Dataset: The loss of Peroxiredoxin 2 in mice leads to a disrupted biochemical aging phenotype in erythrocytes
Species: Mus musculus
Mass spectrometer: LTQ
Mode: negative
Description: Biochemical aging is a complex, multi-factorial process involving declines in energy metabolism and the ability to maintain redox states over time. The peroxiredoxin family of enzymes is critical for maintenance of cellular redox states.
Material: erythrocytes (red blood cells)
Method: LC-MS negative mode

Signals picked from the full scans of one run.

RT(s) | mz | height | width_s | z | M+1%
33 | 530.8 | 1.8e4 | 3 | - | -
33 | 265.0 | 2.5e5 | 3 | 1 | 4
33 | 339.0 | 1.8e5 | 3 | 1 | 7
33 | 132.1 | 5.0e4 | 3 | - | -
33 | 604.7 | 1.6e4 | 3 | - | -
34 | 191.0 | 4.1e4 | 2 | 1 | 10
35 | 185.1 | 3.0e4 | 3 | - | -
36 | 362.8 | 2.0e4 | 2 | - | -
36 | 169.0 | 1.7e5 | 3 | 1 | 6
36 | 259.0 | 5.3e4 | 3 | 1 | 11
36 | 187.0 | 3.1e4 | 3 | - | -
36 | 356.9 | 2.7e4 | 3 | 1 | 22
36 | 115.0 | 2.6e4 | 3 | - | -
36 | 122.4 | 2.2e4 | 2 | - | -
36 | 436.7 | 1.7e4 | 3 | - | -
37 | 195.0 | 2.6e5 | 3 | - | -
37 | 292.9 | 1.0e5 | 3 | - | -
37 | 143.0 | 7.4e4 | 4 | 1 | 7
37 | 229.0 | 5.6e4 | 3 | - | -
37 | 266.9 | 5.1e4 | 3 | - | -
37 | 364.7 | 4.9e4 | 3 | 1 | 7
37 | 284.9 | 3.7e4 | 3 | 1 | 6
37 | 488.5 | 3.7e4 | 2 | - | -
37 | 462.7 | 3.3e4 | 3 | - | -
37 | 382.7 | 2.7e4 | 3 | - | -
37 | 454.7 | 2.6e4 | 2 | 1 | 13
37 | 326.9 | 2.4e4 | 3 | - | -
37 | 560.4 | 2.0e4 | 2 | 1 | 14
37 | 586.6 | 1.8e4 | 3 | - | -
37 | 103.2 | 1.5e4 | 3 | - | -
37 | 390.6 | 7.1e4 | 2 | - | -
37 | 424.7 | 1.8e4 | 3 | - | -
37 | 586.3 | 1.7e4 | 3 | - | -
37 | 157.1 | 2.8e4 | 5 | - | -
38 | 146.1 | 5.6e4 | 3 | - | -
38 | 244.0 | 2.3e4 | 3 | 1 | 11
38 | 230.0 | 1.5e4 | 3 | - | -
38 | 207.0 | 4.4e4 | 2 | - | -
38 | 132.2 | 3.8e4 | 3 | - | -
38 | 708.7 | 3.4e4 | 2 | 1 | 25
